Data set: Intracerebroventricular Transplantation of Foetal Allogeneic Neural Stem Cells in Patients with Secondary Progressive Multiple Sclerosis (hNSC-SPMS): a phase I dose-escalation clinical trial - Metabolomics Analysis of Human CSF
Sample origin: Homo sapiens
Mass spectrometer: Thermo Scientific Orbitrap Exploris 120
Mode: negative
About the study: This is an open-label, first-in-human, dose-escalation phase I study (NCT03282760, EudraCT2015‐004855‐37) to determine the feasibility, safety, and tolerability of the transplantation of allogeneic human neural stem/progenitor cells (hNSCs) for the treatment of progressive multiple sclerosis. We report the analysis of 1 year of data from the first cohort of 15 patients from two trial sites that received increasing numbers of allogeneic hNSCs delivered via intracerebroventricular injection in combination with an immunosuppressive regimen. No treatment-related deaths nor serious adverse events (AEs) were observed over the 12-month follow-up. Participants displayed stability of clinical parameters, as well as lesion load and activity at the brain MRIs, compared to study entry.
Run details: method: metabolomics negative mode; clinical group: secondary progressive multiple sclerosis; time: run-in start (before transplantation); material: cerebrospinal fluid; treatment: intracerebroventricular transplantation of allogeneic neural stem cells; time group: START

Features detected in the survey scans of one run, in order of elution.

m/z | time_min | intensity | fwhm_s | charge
825.3995 | 0.66 | 1.5e6 | 1 | -
556.5970 | 0.66 | 1.5e6 | 1 | -
765.4434 | 0.66 | 1.3e6 | 1 | -
646.5306 | 0.66 | 1.3e6 | 1 | -
708.4834 | 0.66 | 1.3e6 | 1 | -
707.4848 | 0.66 | 1.3e6 | 1 | -
854.3782 | 0.66 | 1.2e6 | 1 | -
286.7720 | 0.66 | 1.2e6 | 1 | -
282.7779 | 0.66 | 1.2e6 | 1 | -
390.7093 | 0.66 | 9.3e5 | 1 | -
851.3834 | 0.66 | 8.9e5 | 1 | -
740.4584 | 0.66 | 7.5e5 | 1 | -
460.6480 | 0.66 | 5.4e5 | 1 | -
970.2957 | 0.66 | 4.4e5 | 1 | -
578.5624 | 0.67 | 1.1e6 | 1 | -
124.9914 | 0.67 | 8.4e5 | 1 | -
260.9791 | 0.67 | 7.1e5 | 1 | -
108.9020 | 0.67 | 6.8e5 | 1 | -
320.9349 | 0.67 | 4.7e5 | 1 | -
436.8520 | 0.67 | 3.5e5 | 1 | -
205.0175 | 0.67 | 8.6e5 | 1 | -
218.8741 | 0.67 | 6.7e5 | 1 | -
213.0171 | 0.68 | 1.1e6 | 1 | -
128.0353 | 0.68 | 7.7e5 | 1 | -
219.0455 | 0.68 | 7.6e5 | 1 | -
321.0181 | 0.68 | 6.6e5 | 1 | -
74.9619 | 0.68 | 6.0e5 | 1 | -
403.0212 | 0.68 | 5.9e5 | 2 | -
261.0592 | 0.68 | 1.4e6 | 1 | -
430.9692 | 0.68 | 1.4e6 | 1 | -
402.9742 | 0.68 | 1.4e6 | 1 | -
537.0167 | 0.68 | 1.3e6 | 1 | -
715.0386 | 0.68 | 1.0e6 | 1 | -
619.0197 | 0.68 | 9.5e5 | 1 | -
187.0379 | 0.68 | 9.2e5 | 1 | -
484.9774 | 0.68 | 8.5e5 | 1 | -
267.0722 | 0.68 | 8.1e5 | 1 | -
550.9492 | 0.68 | 7.4e5 | 1 | -
403.0834 | 0.68 | 7.2e5 | 1 | -
322.9681 | 0.68 | 6.5e5 | 1 | -
229.0694 | 0.68 | 6.2e5 | 1 | -
632.9521 | 0.68 | 6.0e5 | 1 | -
118.0510 | 0.68 | 5.1e5 | 2 | -
156.9650 | 0.68 | 4.2e5 | 1 | -
125.0245 | 0.68 | 4.1e5 | 3 | -
404.9712 | 0.68 | 4.1e5 | 1 | -
200.0541 | 0.68 | 3.6e5 | 1 | -
211.0824 | 0.68 | 3.4e5 | 1 | -
298.1143 | 0.68 | 2.4e5 | 2 | -
153.0169 | 0.69 | 1.3e6 | 1 | -
212.0653 | 0.69 | 1.3e6 | 1 | -
88.0404 | 0.69 | 1.1e6 | 1 | -
391.0711 | 0.69 | 8.8e5 | 1 | -
177.0405 | 0.69 | 8.7e5 | 1 | -
309.0681 | 0.69 | 8.3e5 | 1 | -
130.0622 | 0.69 | 7.0e5 | 1 | -
325.1253 | 0.69 | 6.6e5 | 2 | -
642.9812 | 0.69 | 6.6e5 | 3 | -
276.9918 | 0.69 | 6.1e5 | 1 | -
235.0200 | 0.69 | 5.3e5 | 1 | -
358.9950 | 0.69 | 4.9e5 | 2 | -
213.0493 | 0.69 | 4.5e5 | 1 | -
473.0742 | 0.69 | 4.3e5 | 1 | -
440.9982 | 0.69 | 3.9e5 | 2 | -
83.0251 | 0.69 | 3.4e5 | 1 | -
495.0558 | 0.69 | 3.3e5 | 2 | -
236.0653 | 0.69 | 1.6e5 | 2 | -
154.0622 | 0.69 | 9.2e5 | 3 | -
495.0062 | 0.69 | 8.8e5 | 8 | -
121.0507 | 0.69 | 7.2e5 | 1 | -
331.0500 | 0.69 | 5.2e5 | 1 | -
413.0531 | 0.69 | 5.1e5 | 1 | -
249.0469 | 0.69 | 4.3e5 | 2 | -
724.9847 | 0.69 | 3.9e5 | 2 | -
317.0230 | 0.69 | 3.6e5 | 1 | -
327.0043 | 0.69 | 3.5e5 | 2 | -
464.9594 | 0.69 | 1.9e5 | 4 | -
295.0523 | 0.69 | 1.6e5 | 1 | -
183.0275 | 0.69 | 4.0e5 | 1 | -
85.0295 | 0.70 | 1.3e6 | 2 | -
281.1243 | 0.70 | 1.3e6 | 1 | -
165.0769 | 0.70 | 1.2e6 | 1 | -
191.0198 | 0.70 | 1.1e6 | 1 | -
245.0642 | 0.70 | 1.1e6 | 1 | -
131.0714 | 0.70 | 1.1e6 | 1 | -
337.0154 | 0.70 | 8.4e5 | 2 | -
177.0227 | 0.70 | 7.5e5 | 1 | -
296.1352 | 0.70 | 7.2e5 | 1 | -
184.0591 | 0.70 | 6.7e5 | 1 | -
157.0870 | 0.70 | 4.1e5 | 1 | -
194.9886 | 0.70 | 4.1e5 | 1 | -
672.9918 | 0.70 | 2.6e5 | 3 | -
197.0431 | 0.70 | 1.1e6 | 1 | -
145.0143 | 0.70 | 1.1e6 | 1 | -
255.0122 | 0.70 | 9.4e5 | 1 | -
353.0725 | 0.70 | 7.6e5 | 1 | -
310.1509 | 0.70 | 6.3e5 | 1 | -
73.0295 | 0.70 | 5.9e5 | 2 | -
83.0139 | 0.70 | 5.2e5 | 2 | -
219.0147 | 0.70 | 4.2e5 | 1 | -
525.0167 | 0.70 | 2.9e5 | 4 | -
74.0248 | 0.70 | 2.6e5 | 43 | -
171.1027 | 0.70 | 2.0e5 | 1 | -
740.9789 | 0.70 | 1.8e5 | 5 | -
452.9957 | 0.70 | 1.8e5 | 2 | -
413.0030 | 0.71 | 1.5e6 | 8 | -
164.0717 | 0.71 | 1.4e6 | 2 | -
478.9749 | 0.71 | 1.2e6 | 8 | 1
248.9968 | 0.71 | 1.1e6 | 8 | -
518.9674 | 0.71 | 8.9e5 | 6 | -
246.0747 | 0.71 | 5.5e5 | 2 | -
510.0252 | 0.71 | 4.9e5 | 8 | -
748.9452 | 0.71 | 3.9e5 | 7 | -
370.9924 | 0.71 | 3.7e5 | 4 | -
590.9414 | 0.71 | 2.8e5 | 4 | -
183.0137 | 0.71 | 2.5e5 | 3 | -
754.9943 | 0.71 | 1.7e5 | 3 | -
778.9575 | 0.71 | 1.3e5 | 2 | -
560.9780 | 0.71 | 1.3e6 | 8 | -
591.0250 | 0.71 | 9.5e5 | 8 | -
467.0112 | 0.71 | 7.7e5 | 4 | -
600.9711 | 0.71 | 7.2e5 | 8 | -
490.9726 | 0.71 | 6.1e5 | 3 | -
408.9694 | 0.71 | 5.4e5 | 4 | -
466.9538 | 0.71 | 4.9e5 | 8 | -
624.9319 | 0.71 | 3.8e5 | 5 | -
682.9743 | 0.71 | 3.5e5 | 8 | -
549.0143 | 0.71 | 3.4e5 | 3 | -
596.9368 | 0.71 | 3.4e5 | 5 | -
567.0275 | 0.71 | 3.2e5 | 5 | -
288.9894 | 0.71 | 3.0e5 | 4 | -
508.9384 | 0.71 | 2.9e5 | 5 | -
508.9852 | 0.71 | 2.5e5 | 3 | -
304.9399 | 0.71 | 2.4e5 | 6 | -
860.9951 | 0.71 | 2.1e5 | 8 | -
678.9403 | 0.71 | 2.1e5 | 4 | -
342.9975 | 0.71 | 2.0e5 | 2 | -
494.9488 | 0.71 | 1.9e5 | 2 | -
764.9762 | 0.71 | 1.5e5 | 2 | -
326.9664 | 0.72 | 4.3e5 | 4 | -
572.9755 | 0.72 | 4.3e5 | 3 | -
443.0136 | 0.72 | 2.3e5 | 4 | -
428.9770 | 0.72 | 2.3e5 | 2 | -
574.9527 | 0.72 | 2.3e5 | 5 | -
429.0232 | 0.72 | 2.2e5 | 8 | -
514.9335 | 0.72 | 2.0e5 | 2 | -
497.9632 | 0.72 | 1.7e5 | 7 | -
738.9137 | 0.72 | 3.2e5 | 3 | -
690.9034 | 0.72 | 2.9e5 | 6 | -
546.9626 | 0.72 | 2.8e5 | 5 | -
509.9439 | 0.72 | 2.7e5 | 7 | -
398.9879 | 0.72 | 2.6e5 | 4 | -
639.9157 | 0.72 | 1.9e5 | 2 | -
414.0063 | 0.72 | 1.7e5 | 2 | -
166.9938 | 0.73 | 1.4e6 | 7 | -
182.9887 | 0.73 | 1.3e6 | 6 | -
314.9687 | 0.73 | 1.0e6 | 9 | -
411.9908 | 0.73 | 8.7e5 | 8 | -
436.9643 | 0.73 | 7.9e5 | 6 | -
504.9711 | 0.73 | 7.3e5 | 6 | -
558.9614 | 0.73 | 5.6e5 | 6 | -
570.9419 | 0.73 | 5.5e5 | 6 | -
681.9622 | 0.73 | 4.9e5 | 6 | -
221.0020 | 0.73 | 4.7e5 | 4 | -
696.9315 | 0.73 | 3.7e5 | 2 | -
573.9559 | 0.73 | 3.5e5 | 6 | -
590.9885 | 0.73 | 3.0e5 | 4 | -
609.9265 | 0.73 | 2.8e5 | 3 | -
705.4208 | 0.73 | 2.7e5 | 6 | -
658.9760 | 0.73 | 2.7e5 | 7 | -
476.9576 | 0.73 | 2.6e5 | 3 | -
586.9330 | 0.73 | 2.6e5 | 2 | -
578.9548 | 0.73 | 2.0e5 | 2 | -
818.9273 | 0.73 | 1.9e5 | 1 | -
720.9504 | 0.73 | 1.3e6 | 7 | -
696.9891 | 0.73 | 1.2e6 | 8 | -
536.9480 | 0.73 | 9.0e5 | 6 | -
182.0128 | 0.73 | 7.1e5 | 7 | -
442.9927 | 0.73 | 7.1e5 | 9 | -
164.9782 | 0.73 | 6.9e5 | 6 | -
247.9846 | 0.73 | 6.3e5 | 6 | -
502.9361 | 0.73 | 3.8e5 | 6 | -
544.9636 | 0.73 | 3.3e5 | 5 | -
627.9350 | 0.73 | 2.6e5 | 4 | -
574.9089 | 0.73 | 2.6e5 | 5 | -
736.9243 | 0.73 | 2.5e5 | 6 | -
524.9387 | 0.73 | 2.5e5 | 6 | -
222.9368 | 0.73 | 2.5e5 | 4 | -
220.9446 | 0.73 | 2.4e5 | 3 | -
788.9373 | 0.73 | 2.4e5 | 6 | -
650.9279 | 0.73 | 2.4e5 | 4 | -
548.9778 | 0.73 | 2.3e5 | 2 | -
590.4317 | 0.73 | 2.1e5 | 5 | -
592.0284 | 0.73 | 1.6e5 | 4 | -
84.9907 | 0.74 | 1.5e6 | 6 | -
556.9442 | 0.74 | 1.5e6 | 8 | -
232.9656 | 0.74 | 1.1e6 | 7 | -
540.9130 | 0.74 | 8.0e5 | 6 | -
354.9611 | 0.74 | 7.3e5 | 5 | -
810.8834 | 0.74 | 6.3e5 | 7 | -
548.9570 | 0.74 | 6.1e5 | 8 | -
142.9962 | 0.74 | 6.0e5 | 8 | -
272.9581 | 0.74 | 4.0e5 | 6 | -
654.9213 | 0.74 | 3.3e5 | 8 | -
688.9457 | 0.74 | 3.3e5 | 2 | -
772.9064 | 0.74 | 3.1e5 | 7 | -
834.8443 | 0.74 | 3.1e5 | 5 | -
190.9550 | 0.74 | 2.7e5 | 4 | -
138.9989 | 0.74 | 2.7e5 | 6 | -
572.9183 | 0.74 | 2.5e5 | 6 | -
752.8415 | 0.74 | 2.4e5 | 7 | -
544.9349 | 0.74 | 2.3e5 | 7 | -
720.8932 | 0.74 | 2.2e5 | 7 | -
874.8367 | 0.74 | 2.1e5 | 3 | -
608.9003 | 0.74 | 1.9e5 | 4 | -
505.4730 | 0.74 | 1.8e5 | 1 | -
613.8914 | 0.74 | 1.8e5 | 2 | -
630.9318 | 0.74 | 9.2e5 | 7 | -
474.9411 | 0.74 | 8.8e5 | 5 | -
569.9339 | 0.74 | 8.2e5 | 7 | -
580.9056 | 0.74 | 5.4e5 | 5 | -
451.9834 | 0.74 | 4.4e5 | 8 | -
507.9269 | 0.74 | 3.6e5 | 4 | -
278.9865 | 0.74 | 3.2e5 | 8 | -
244.9631 | 0.74 | 3.2e5 | 5 | -
560.9093 | 0.74 | 3.2e5 | 5 | -
542.9285 | 0.74 | 2.7e5 | 6 | -
635.9048 | 0.74 | 2.1e5 | 6 | -
93.0013 | 0.74 | 1.8e5 | 3 | -
791.8953 | 0.74 | 1.8e5 | 5 | -
548.9288 | 0.74 | 4.7e5 | 5 | -
757.9017 | 0.74 | 4.6e5 | 6 | 1
660.4543 | 0.74 | 3.9e5 | 7 | -
818.8991 | 0.74 | 3.3e5 | 5 | -
585.9652 | 0.74 | 2.6e5 | 4 | -
691.9009 | 0.74 | 2.6e5 | 6 | -
537.4496 | 0.74 | 2.3e5 | 3 | -
847.9205 | 0.74 | 2.2e5 | 6 | -
494.9951 | 0.74 | 1.9e5 | 6 | -
812.8978 | 0.74 | 1.8e5 | 5 | -
762.8768 | 0.74 | 1.5e5 | 2 | -
91.0221 | 0.75 | 1.4e6 | 5 | -
744.9116 | 0.75 | 9.9e5 | 6 | -
428.0221 | 0.75 | 8.6e5 | 8 | -
826.9147 | 0.75 | 7.5e5 | 6 | -
360.9895 | 0.75 | 7.3e5 | 8 | -
264.0159 | 0.75 | 7.1e5 | 7 | -
508.9645 | 0.75 | 6.5e5 | 9 | -
329.9878 | 0.75 | 5.6e5 | 8 | 1
584.9393 | 0.75 | 5.2e5 | 8 | -
310.9350 | 0.75 | 4.1e5 | 5 | -
768.8729 | 0.75 | 4.0e5 | 5 | -
566.4707 | 0.75 | 3.9e5 | 6 | -
712.9062 | 0.75 | 3.4e5 | 7 | -
577.9208 | 0.75 | 2.9e5 | 5 | -
671.9049 | 0.75 | 2.8e5 | 6 | -
597.9457 | 0.75 | 2.6e5 | 4 | -
713.4361 | 0.75 | 2.4e5 | 5 | -
643.4141 | 0.75 | 2.3e5 | 4 | -
630.9032 | 0.75 | 2.3e5 | 7 | -
802.8964 | 0.75 | 2.1e5 | 7 | -
811.8888 | 0.75 | 1.9e5 | 6 | -
746.4223 | 0.75 | 1.9e5 | 6 | -
730.8951 | 0.75 | 1.8e5 | 3 | -
924.8918 | 0.75 | 1.6e5 | 1 | -
770.8883 | 0.75 | 1.5e5 | 3 | -
622.9161 | 0.75 | 1.4e6 | 7 | 1
802.9535 | 0.75 | 9.3e5 | 7 | -
100.9856 | 0.75 | 8.3e5 | 6 | -
528.9323 | 0.75 | 8.1e5 | 4 | 1
671.9332 | 0.75 | 7.9e5 | 6 | -
662.9087 | 0.75 | 7.8e5 | 6 | -
344.9582 | 0.75 | 6.1e5 | 5 | -
495.9463 | 0.75 | 4.7e5 | 5 | -
483.9657 | 0.75 | 4.4e5 | 6 | -
601.9108 | 0.75 | 4.3e5 | 4 | -
603.9278 | 0.75 | 3.8e5 | 5 | -
850.8758 | 0.75 | 3.6e5 | 5 | -
384.9507 | 0.75 | 3.4e5 | 6 | -
686.8696 | 0.75 | 3.3e5 | 8 | -
656.9112 | 0.75 | 3.1e5 | 6 | -
124.0016 | 0.75 | 3.0e5 | 8 | -
570.4355 | 0.75 | 2.8e5 | 7 | -
664.4192 | 0.75 | 2.5e5 | 6 | -
85.0295 | 0.75 | 2.5e5 | 2 | -
650.8998 | 0.75 | 2.2e5 | 7 | -
789.8783 | 0.75 | 2.1e5 | 5 | -
908.8604 | 0.75 | 2.1e5 | 5 | -
593.8949 | 0.75 | 2.0e5 | 5 | -
609.8976 | 0.75 | 1.9e5 | 3 | -
287.9772 | 0.75 | 1.8e5 | 5 | -
338.9297 | 0.75 | 1.7e5 | 2 | -
589.9301 | 0.76 | 7.1e5 | 6 | -
908.9180 | 0.76 | 5.8e5 | 7 | -
581.9146 | 0.76 | 5.2e5 | 4 | -
695.8944 | 0.76 | 3.9e5 | 5 | -
654.8930 | 0.76 | 3.9e5 | 4 | -
615.9902 | 0.76 | 3.7e5 | 8 | -
562.9260 | 0.76 | 2.7e5 | 7 | -
241.0565 | 0.76 | 2.5e5 | 2 | -
773.9046 | 0.76 | 2.0e5 | 5 | -
842.8885 | 0.76 | 2.0e5 | 5 | -
871.8828 | 0.76 | 1.8e5 | 2 | -
93.0207 | 0.76 | 1.5e5 | 15 | -
651.9371 | 0.76 | 9.4e5 | 6 | -
642.9121 | 0.76 | 5.2e5 | 6 | -
716.8998 | 0.76 | 5.0e5 | 5 | -
806.9185 | 0.76 | 4.7e5 | 4 | -
558.4549 | 0.76 | 3.7e5 | 4 | -
565.9402 | 0.76 | 3.6e5 | 4 | -
675.8983 | 0.76 | 3.6e5 | 6 | -
697.9114 | 0.76 | 3.1e5 | 6 | -
785.8852 | 0.76 | 1.9e5 | 4 | -
748.8763 | 0.76 | 1.8e5 | 5 | -
814.9062 | 0.76 | 1.7e5 | 4 | -
256.2364 | 0.76 | 1.5e5 | 2 | -
460.9256 | 0.76 | 1.2e5 | 2 | -
618.9510 | 0.77 | 1.3e6 | 6 | -
557.9536 | 0.77 | 1.2e6 | 7 | -
728.8803 | 0.77 | 6.4e5 | 5 | -
591.9472 | 0.77 | 4.7e5 | 7 | -
659.9249 | 0.77 | 3.9e5 | 4 | -
599.4566 | 0.77 | 3.7e5 | 6 | -
640.9636 | 0.77 | 3.6e5 | 6 | -
679.9198 | 0.77 | 3.1e5 | 6 | -
634.8965 | 0.77 | 2.4e5 | 5 | -
519.9074 | 0.77 | 2.4e5 | 2 | -
623.4178 | 0.77 | 2.4e5 | 4 | -
760.8854 | 0.77 | 2.3e5 | 4 | -
604.8667 | 0.77 | 2.2e5 | 4 | -
799.9099 | 0.77 | 2.1e5 | 3 | -
863.8660 | 0.77 | 2.0e5 | 6 | -
627.4398 | 0.77 | 1.7e5 | 4 | -
786.9221 | 0.77 | 1.3e6 | 7 | -
892.8863 | 0.77 | 5.3e5 | 7 | 1
487.9308 | 0.77 | 2.9e5 | 6 | -
505.4727 | 0.77 | 2.1e5 | 3 | -
820.9163 | 0.77 | 1.9e5 | 4 | -
248.9855 | 0.77 | 1.5e5 | 2 | -
577.9495 | 0.78 | 1.2e6 | 6 | -
524.9674 | 0.78 | 8.6e5 | 7 | -
663.9177 | 0.78 | 6.8e5 | 6 | 1
724.9156 | 0.78 | 4.8e5 | 6 | -
644.9291 | 0.78 | 4.3e5 | 6 | 2
736.8961 | 0.78 | 3.8e5 | 6 | -
578.4513 | 0.78 | 3.3e5 | 3 | -
615.9082 | 0.78 | 3.0e5 | 6 | -
587.9795 | 0.78 | 2.6e5 | 2 | -
475.9505 | 0.78 | 2.6e5 | 7 | -
701.4558 | 0.78 | 2.5e5 | 6 | -
597.9169 | 0.78 | 2.4e5 | 4 | -
582.9219 | 0.78 | 2.2e5 | 6 | -
512.9866 | 0.78 | 2.2e5 | 6 | -
676.9053 | 0.78 | 2.1e5 | 6 | -
494.9488 | 0.78 | 1.8e5 | 4 | -
553.9466 | 0.78 | 1.8e5 | 3 | -
974.8894 | 0.78 | 1.7e5 | 5 | -
612.4446 | 0.78 | 1.5e5 | 3 | -
852.3872 | 0.78 | 1.2e5 | 2 | -
610.9355 | 0.78 | 1.1e6 | 7 | 1
692.9386 | 0.78 | 8.5e5 | 6 | 1
683.9135 | 0.78 | 5.7e5 | 6 | -
827.9218 | 0.78 | 5.1e5 | 6 | -
717.9071 | 0.78 | 3.6e5 | 4 | -
693.4404 | 0.78 | 3.4e5 | 5 | 2
854.9093 | 0.78 | 2.5e5 | 8 | -
471.0339 | 0.78 | 2.0e5 | 5 | -
766.4187 | 0.78 | 1.9e5 | 5 | -
709.8925 | 0.78 | 1.7e5 | 4 | -
255.1075 | 0.78 | 1.6e5 | 5 | -
712.9347 | 0.78 | 8.1e5 | 5 | -
884.9566 | 0.78 | 5.5e5 | 7 | -
745.9202 | 0.78 | 5.3e5 | 6 | 1
640.4580 | 0.78 | 4.7e5 | 3 | -
619.4528 | 0.78 | 3.9e5 | 6 | -
661.9696 | 0.78 | 3.5e5 | 3 | -
798.9030 | 0.78 | 3.4e5 | 6 | -
594.9612 | 0.78 | 3.3e5 | 4 | -
932.8784 | 0.78 | 3.3e5 | 6 | -
614.9581 | 0.78 | 3.3e5 | 6 | 2
839.9046 | 0.78 | 3.3e5 | 4 | -
884.8988 | 0.78 | 3.2e5 | 5 | -
769.8817 | 0.78 | 3.1e5 | 3 | -
546.4744 | 0.78 | 3.0e5 | 7 | -
638.9193 | 0.78 | 2.9e5 | 7 | -
700.9261 | 0.78 | 2.8e5 | 4 | -
782.9291 | 0.78 | 2.4e5 | 3 | -
708.9415 | 0.78 | 2.4e5 | 3 | -
835.9392 | 0.78 | 2.2e5 | 4 | -
794.9097 | 0.78 | 2.1e5 | 4 | -
734.9470 | 0.78 | 2.0e5 | 2 | -
725.4173 | 0.78 | 1.9e5 | 4 | -
744.8836 | 0.78 | 1.8e5 | 1 | -
586.9328 | 0.78 | 1.8e5 | 2 | -
754.4378 | 0.78 | 1.7e5 | 1 | -
732.9028 | 0.78 | 1.7e5 | 4 | -
265.0168 | 0.78 | 1.6e5 | 5 | -
183.0137 | 0.78 | 1.5e5 | 3 | -
139.0377 | 0.78 | 1.4e5 | 2 | -
565.9689 | 0.79 | 1.1e6 | 6 | -
